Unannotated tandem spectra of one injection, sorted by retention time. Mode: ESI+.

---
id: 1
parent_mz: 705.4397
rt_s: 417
x: [705.434, 365.143, 133.087, 702.426, 247.209, 702.930, 177.115, 144.079, 291.237, 89.062, 703.434, 451.239, 366.146, 166.093, 121.067, 495.261, 407.209, 188.106, 165.094, 147.085, 337.210, 124.082, 363.188, 221.142, 703.936, 210.122, 292.243, 248.210]
int: [100, 13, 8, 7, 5, 5, 4, 3, 3, 3, 3, 2, 2, 2, 2, 2, 2, 2, 1, 1, 1, 1, 1, 1, 1, 1, 1, 1]

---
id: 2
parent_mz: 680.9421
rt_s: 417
x: [365.143, 133.088, 247.210, 337.110, 291.237, 89.062, 177.115, 144.079, 121.067, 366.145, 407.212, 166.092, 677.453, 451.239, 188.105, 495.266, 165.093, 678.457, 147.082, 292.239, 124.083, 102.070, 248.213, 363.187, 155.104, 221.143, 338.112, 341.271]
int: [100, 58, 40, 34, 32, 30, 28, 22, 21, 18, 16, 15, 15, 15, 11, 11, 10, 9, 9, 8, 8, 8, 8, 7, 6, 6, 6, 6]

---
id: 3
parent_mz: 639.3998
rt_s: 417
x: [639.394, 636.385, 133.088, 636.887, 247.211, 89.062, 177.115, 637.390, 291.237, 121.067, 144.080, 451.237, 166.093, 147.082, 407.214, 248.212, 124.083, 495.266, 165.093, 188.107, 292.239, 146.096, 102.069, 221.141, 637.888, 155.103, 596.336, 637.712]
int: [100, 9, 7, 6, 4, 4, 3, 3, 3, 3, 2, 2, 2, 1, 1, 1, 1, 1, 1, 1, 1, 1, 1, 1, 1, 1, 1, 1]

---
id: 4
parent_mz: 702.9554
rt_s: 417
x: [133.088, 247.209, 177.115, 291.234, 365.143, 144.078, 166.093, 89.062, 121.066, 451.236, 407.212, 124.082, 165.093, 188.106, 495.265, 147.084, 337.212, 221.141, 210.121, 248.211, 102.069, 363.182, 146.097, 292.239, 539.290, 87.046, 149.096, 131.071]
int: [100, 59, 46, 43, 43, 31, 29, 28, 22, 22, 20, 19, 18, 18, 17, 16, 15, 14, 14, 13, 12, 11, 11, 10, 9, 8, 8, 8]

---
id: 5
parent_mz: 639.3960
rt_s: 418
x: [639.393, 636.383, 133.087, 636.883, 247.210, 89.062, 637.387, 177.114, 291.236, 144.078, 121.067, 451.237, 407.211, 166.093, 102.070, 495.268, 165.092, 124.082, 147.080, 221.142, 188.106, 337.208, 85.104, 539.292, 149.099, 175.099, 452.238, 637.888]
int: [100, 9, 7, 6, 4, 4, 3, 3, 3, 2, 2, 2, 2, 2, 1, 1, 1, 1, 1, 1, 1, 1, 1, 1, 1, 1, 1, 1]

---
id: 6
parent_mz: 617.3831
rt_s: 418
x: [617.379, 540.015, 614.369, 614.871, 247.208, 133.088, 615.374, 477.998, 558.027, 177.113, 291.237, 89.062, 166.091, 121.066, 451.235, 476.002, 393.976, 124.083, 407.210, 455.991, 144.078, 495.264, 319.228, 165.094, 413.984, 415.982, 147.083, 615.875]
int: [100, 11, 10, 6, 5, 5, 4, 3, 3, 3, 3, 2, 2, 2, 2, 2, 2, 2, 2, 2, 2, 1, 1, 1, 1, 1, 1, 1]

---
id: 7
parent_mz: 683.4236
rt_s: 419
x: [683.419, 133.088, 680.408, 680.915, 247.209, 291.236, 177.116, 89.062, 681.417, 166.092, 144.079, 366.142, 451.239, 121.066, 407.211, 495.262, 365.139, 165.094, 124.083, 147.083, 337.109, 102.068, 188.106, 292.238, 146.096, 155.100, 363.187, 681.914]
int: [100, 9, 7, 6, 5, 4, 3, 3, 3, 3, 3, 2, 2, 2, 2, 2, 2, 1, 1, 1, 1, 1, 1, 1, 1, 1, 1, 1]

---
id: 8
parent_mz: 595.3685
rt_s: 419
x: [595.365, 592.353, 133.088, 592.859, 247.208, 121.067, 593.357, 89.062, 177.116, 451.236, 144.077, 291.235, 495.263, 147.083, 407.209, 165.093, 166.092, 149.098, 102.069, 124.082, 363.185, 593.687, 248.213, 188.105, 146.096, 221.140, 85.104]
int: [100, 9, 6, 5, 4, 4, 4, 3, 3, 2, 2, 2, 2, 1, 1, 1, 1, 1, 1, 1, 1, 1, 1, 1, 1, 1, 1]

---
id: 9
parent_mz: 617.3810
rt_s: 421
x: [617.378, 319.228, 540.014, 320.233, 614.368, 477.997, 558.025, 133.087, 614.871, 247.208, 455.994, 476.000, 393.976, 615.372, 121.066, 177.115, 415.978, 89.062, 291.238, 144.077, 413.980, 407.209, 451.239, 102.070, 331.958, 321.232, 614.704]
int: [100, 43, 17, 9, 8, 7, 7, 6, 5, 4, 4, 4, 3, 3, 3, 3, 3, 3, 2, 2, 2, 2, 2, 2, 2, 1, 1]

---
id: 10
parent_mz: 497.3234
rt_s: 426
x: [497.324, 494.314, 133.086, 494.815, 495.320, 89.061, 241.214, 177.110, 121.066, 472.298, 477.308, 71.088, 277.097, 353.201, 135.097, 85.098, 289.169, 147.084, 174.073, 494.574, 144.077, 371.216]
int: [100, 14, 12, 11, 7, 5, 3, 2, 2, 2, 2, 2, 2, 2, 1, 1, 1, 1, 1, 1, 1, 1]

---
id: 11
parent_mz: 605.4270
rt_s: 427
x: [605.428, 602.368, 602.870, 602.211, 133.086, 603.374, 365.137, 177.113, 603.215, 451.235, 319.225, 121.066, 165.094, 89.063, 366.144, 407.202, 375.198, 450.290, 85.102, 221.133, 337.110, 144.076, 371.209]
int: [100, 4, 3, 3, 3, 2, 2, 2, 1, 1, 1, 1, 1, 1, 1, 1, 1, 1, 1, 1, 1, 1, 1]

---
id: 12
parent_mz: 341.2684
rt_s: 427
x: [341.269, 105.035, 163.077, 183.078, 251.083, 163.032, 339.217, 106.039, 277.102, 109.101]
int: [100, 62, 58, 7, 6, 6, 5, 5, 4, 3]

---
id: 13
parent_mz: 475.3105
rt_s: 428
x: [473.348, 475.310, 472.299, 472.802]
int: [100, 31, 8, 5]

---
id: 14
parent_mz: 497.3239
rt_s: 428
x: [497.323, 494.314, 494.815, 133.087, 495.321, 89.061, 241.217, 177.112, 333.188, 124.082, 495.818, 375.199, 371.218, 287.151, 102.069, 188.104, 233.070, 80.055, 210.116, 377.213, 144.078, 453.207]
int: [100, 15, 10, 6, 6, 5, 3, 2, 1, 1, 1, 1, 1, 1, 1, 1, 1, 1, 1, 1, 1, 1]

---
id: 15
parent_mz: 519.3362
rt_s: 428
x: [517.375, 519.336, 516.327, 516.829, 89.060, 133.087]
int: [100, 80, 8, 7, 4, 3]

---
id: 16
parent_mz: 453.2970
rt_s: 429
x: [453.296, 450.286, 450.787, 451.291, 133.087, 89.062, 428.277, 241.217, 371.214, 177.112, 144.079, 233.072, 207.055, 251.077, 277.098, 73.030, 251.057, 365.146, 174.076, 428.791, 321.123, 289.172]
int: [100, 44, 26, 10, 7, 5, 4, 4, 3, 3, 3, 2, 2, 2, 2, 2, 2, 2, 2, 2, 2, 1]

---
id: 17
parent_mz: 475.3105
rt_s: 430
x: [473.349, 475.309, 472.300, 472.803, 133.085]
int: [100, 72, 15, 11, 4]

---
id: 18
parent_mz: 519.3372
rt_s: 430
x: [519.336, 517.375, 516.328, 516.828, 133.086, 177.115, 89.060]
int: [100, 73, 11, 9, 5, 2, 2]

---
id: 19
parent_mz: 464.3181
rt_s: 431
x: [133.086, 89.062, 177.114, 318.208, 333.191, 371.213, 289.161, 461.282, 85.102, 283.175, 375.189, 251.088, 199.097, 419.187, 435.160, 353.203, 337.164, 419.224, 117.091, 377.218, 181.040, 124.083, 331.172, 156.074, 317.200, 163.031]
int: [100, 52, 46, 29, 28, 26, 24, 23, 22, 20, 18, 17, 16, 16, 16, 15, 14, 14, 14, 13, 12, 12, 11, 11, 11, 11]

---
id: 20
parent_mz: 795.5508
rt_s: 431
x: [795.550, 793.538]
int: [100, 2]

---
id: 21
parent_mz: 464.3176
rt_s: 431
x: [133.086, 89.060, 177.114, 333.189, 85.103, 289.161, 318.205, 375.199, 239.150, 337.159, 71.088, 433.199, 117.091, 144.079, 283.177, 461.290, 371.241, 277.099, 111.119, 207.056, 371.216, 134.093, 149.061, 87.046, 419.246]
int: [100, 78, 53, 38, 31, 27, 27, 22, 22, 18, 17, 17, 16, 16, 14, 14, 13, 13, 13, 12, 11, 11, 11, 11, 11]

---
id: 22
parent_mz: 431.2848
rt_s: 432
x: [429.321, 428.273, 431.283, 428.776, 89.060, 406.262, 251.081, 233.072, 133.086, 207.057, 277.099]
int: [100, 30, 30, 27, 6, 5, 5, 4, 4, 4, 3]

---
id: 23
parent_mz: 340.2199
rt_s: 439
x: [340.221, 251.082, 277.097, 233.070, 207.057, 105.035, 318.209, 163.076, 161.066, 205.092, 321.123, 163.029, 189.047, 183.076, 227.105, 249.120, 181.038, 252.088, 303.115, 174.071, 145.018, 318.714, 295.106, 274.189, 225.066, 319.204, 296.196]
int: [100, 24, 24, 20, 19, 14, 13, 12, 12, 10, 9, 9, 8, 6, 5, 5, 5, 5, 4, 3, 3, 3, 2, 2, 2, 2, 2]

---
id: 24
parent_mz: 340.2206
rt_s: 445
x: [340.221, 251.080, 277.099, 207.054, 318.208, 105.036, 163.076, 233.070, 205.092, 183.080, 321.122, 163.026, 181.035, 227.104, 161.068, 296.195, 318.708, 298.276, 280.266, 319.214, 274.183, 145.018, 252.087, 249.116, 225.069, 303.113, 189.044, 278.100]
int: [100, 23, 18, 17, 14, 10, 10, 9, 8, 7, 6, 6, 6, 5, 5, 4, 4, 4, 4, 4, 3, 3, 3, 3, 3, 2, 2, 2]

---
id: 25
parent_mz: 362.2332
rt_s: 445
x: [362.234, 251.080, 340.222, 277.096, 207.054, 233.070, 321.126, 249.118, 183.080, 163.030, 340.724, 274.183, 161.063, 181.039, 271.131, 205.092, 227.105, 252.087, 189.048, 318.206, 225.064, 174.074, 145.087, 89.060, 296.197, 278.104, 149.023, 206.994]
int: [100, 19, 18, 17, 15, 11, 10, 9, 7, 7, 6, 6, 6, 5, 5, 5, 3, 3, 3, 2, 2, 2, 2, 2, 2, 2, 2, 2]

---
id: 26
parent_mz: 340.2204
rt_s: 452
x: [340.219, 251.079, 298.274, 277.097, 207.054, 233.069, 280.265, 318.206, 105.035, 163.076, 249.117, 163.026, 161.066, 321.121, 183.079, 189.045, 227.104, 181.038, 145.018, 205.091, 225.064, 318.709, 148.058, 172.132, 252.082, 281.269, 252.169, 105.073]
int: [100, 31, 30, 25, 24, 23, 22, 20, 20, 17, 14, 12, 11, 10, 9, 9, 9, 7, 6, 6, 5, 5, 4, 4, 4, 4, 4, 4]

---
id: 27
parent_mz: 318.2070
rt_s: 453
x: [318.207, 251.082, 277.098, 207.056, 233.069, 149.059, 163.027, 183.079, 189.047, 161.064, 205.092, 150.063, 227.107, 296.189, 181.041, 225.065, 105.035, 145.017, 274.179, 275.192, 296.689, 252.082, 160.062]
int: [100, 30, 23, 21, 19, 16, 14, 14, 12, 12, 12, 12, 11, 9, 7, 6, 6, 5, 5, 4, 4, 3, 2]

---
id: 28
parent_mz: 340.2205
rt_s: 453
x: [340.222, 298.275, 251.078, 163.075, 105.035, 277.097, 280.265, 318.209, 207.054, 233.069, 227.103, 163.030, 249.117, 299.281, 281.267, 181.041, 321.121, 205.095, 189.044, 303.114, 142.161, 161.065, 318.711, 145.017, 252.170, 225.068, 274.180, 183.082]
int: [100, 47, 30, 27, 26, 25, 25, 22, 18, 17, 15, 15, 13, 12, 10, 10, 9, 9, 9, 8, 8, 7, 7, 7, 6, 6, 6, 5]

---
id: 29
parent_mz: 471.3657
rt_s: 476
x: [471.366, 437.337, 455.351, 469.341, 454.342, 435.325, 453.336, 427.331, 189.113, 425.340, 381.316]
int: [100, 6, 5, 5, 5, 4, 4, 4, 3, 3, 2]

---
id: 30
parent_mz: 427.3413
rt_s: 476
x: [427.339, 381.315, 382.320, 273.224, 179.068, 151.071, 425.326, 121.099, 197.133, 243.175, 149.130, 311.299, 175.115]
int: [100, 18, 10, 5, 4, 4, 4, 4, 3, 3, 3, 3, 3]

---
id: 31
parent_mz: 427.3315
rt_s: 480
x: [427.336, 381.319, 340.273, 243.175, 411.357, 203.146, 382.327, 145.104, 341.283, 410.323]
int: [100, 23, 13, 8, 6, 6, 5, 5, 5, 5]

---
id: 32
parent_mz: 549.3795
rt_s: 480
x: [549.379, 546.408, 547.406, 547.372, 337.107, 338.106, 381.185, 545.404, 493.987]
int: [100, 22, 7, 6, 6, 3, 1, 1, 1]

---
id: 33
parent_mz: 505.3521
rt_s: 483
x: [505.352, 502.381, 503.382, 503.333, 501.381]
int: [100, 53, 19, 3, 2]

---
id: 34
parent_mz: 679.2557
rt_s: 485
x: [365.138, 677.485, 337.105, 366.141, 338.107, 514.416]
int: [100, 73, 48, 29, 8, 4]

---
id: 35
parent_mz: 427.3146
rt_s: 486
x: [381.315, 340.280, 109.102, 123.120, 137.132, 425.348]
int: [100, 63, 40, 25, 24, 23]

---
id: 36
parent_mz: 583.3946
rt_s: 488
x: [583.395, 558.019, 581.402, 580.884, 580.383, 133.086, 117.092, 177.111, 337.103, 483.366, 447.293]
int: [100, 8, 5, 4, 4, 3, 3, 2, 2, 2, 2]

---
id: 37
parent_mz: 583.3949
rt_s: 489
x: [583.395, 558.012, 581.357, 580.383, 580.341, 581.406, 133.087, 581.283, 89.062, 117.093]
int: [100, 7, 6, 3, 3, 3, 3, 3, 3, 2]

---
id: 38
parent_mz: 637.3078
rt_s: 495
x: [581.245, 637.307, 582.248, 393.088, 525.182, 337.024, 526.185, 583.252, 147.117, 469.119, 394.090, 239.047, 338.026]
int: [100, 38, 34, 30, 30, 23, 11, 8, 6, 5, 5, 3, 3]

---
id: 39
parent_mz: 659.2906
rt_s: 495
x: [659.290, 657.455, 657.392, 136.060, 639.316, 656.463, 582.244, 337.106, 581.242, 601.312]
int: [100, 21, 2, 2, 2, 1, 1, 1, 1, 1]

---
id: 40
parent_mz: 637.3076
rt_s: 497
x: [581.245, 637.308, 393.088, 525.183, 582.247, 337.025, 526.186, 147.117, 394.091, 469.119, 583.251, 239.047]
int: [100, 37, 37, 32, 30, 29, 10, 7, 7, 7, 5, 3]

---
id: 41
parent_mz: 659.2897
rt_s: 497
x: [659.290, 657.462, 657.378, 583.256]
int: [100, 28, 4, 3]

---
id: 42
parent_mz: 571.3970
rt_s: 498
x: [569.404, 337.103, 261.108, 568.404, 293.213, 125.095, 569.296, 121.102]
int: [100, 27, 11, 8, 6, 6, 5, 5]

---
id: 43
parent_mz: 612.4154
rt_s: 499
x: [612.415, 609.413, 283.265, 610.422, 284.270, 269.134, 259.035, 411.369, 180.989, 610.386, 337.101]
int: [100, 10, 5, 4, 3, 3, 3, 2, 2, 2, 2]

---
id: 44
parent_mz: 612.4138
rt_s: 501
x: [612.415, 315.098, 609.323, 609.412, 283.263, 269.139, 609.910, 609.455, 610.426, 259.033, 610.339, 117.091, 317.175, 389.169, 543.235, 561.249, 209.058, 515.233]
int: [100, 5, 5, 5, 5, 4, 4, 4, 4, 3, 2, 2, 2, 2, 2, 2, 2, 2]

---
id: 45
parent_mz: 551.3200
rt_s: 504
x: [551.320, 477.249, 449.253, 495.250, 549.308, 451.264, 549.370, 450.256, 261.109, 421.184, 337.102, 452.260, 478.248, 331.221, 393.189, 338.106]
int: [100, 12, 9, 4, 4, 4, 3, 3, 3, 3, 2, 2, 2, 2, 1, 1]

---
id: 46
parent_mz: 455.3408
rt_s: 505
x: [455.336, 437.345, 453.340, 452.325, 149.059, 438.346, 435.328, 149.135, 121.100, 123.116, 217.199, 135.116, 299.203]
int: [100, 19, 18, 8, 7, 6, 6, 6, 5, 5, 5, 5, 4]

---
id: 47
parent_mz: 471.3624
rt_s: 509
x: [471.368, 469.367, 307.114, 363.172, 468.438, 133.096]
int: [100, 18, 11, 9, 5, 4]

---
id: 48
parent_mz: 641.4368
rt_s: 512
x: [641.437, 325.197, 305.154, 337.103, 638.419, 639.360, 639.438, 133.088, 638.909, 638.369]
int: [100, 7, 4, 4, 3, 3, 3, 2, 2, 2]

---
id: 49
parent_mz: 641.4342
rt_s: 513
x: [641.436, 325.198, 639.430, 305.156, 337.103, 639.385, 331.213, 505.329, 313.197]
int: [100, 5, 4, 4, 4, 3, 2, 1, 1]

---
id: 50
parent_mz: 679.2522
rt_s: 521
x: [365.136, 337.104, 366.139, 338.107, 677.447, 367.142]
int: [100, 45, 23, 10, 8, 6]

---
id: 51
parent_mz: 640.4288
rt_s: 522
x: [640.427, 337.101, 637.508, 637.460, 325.195, 637.419, 638.411, 133.086, 305.155, 637.341, 157.123, 326.202]
int: [100, 12, 10, 10, 8, 8, 6, 5, 5, 4, 4, 4]

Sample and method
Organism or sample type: Homo sapiens
MS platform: maXis
Preparation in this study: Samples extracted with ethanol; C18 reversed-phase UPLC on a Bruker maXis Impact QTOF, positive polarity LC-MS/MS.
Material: skin swab
Method: C18 RP-UPLC maXis Impact positive mode
Clinical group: healthy late preterm infant
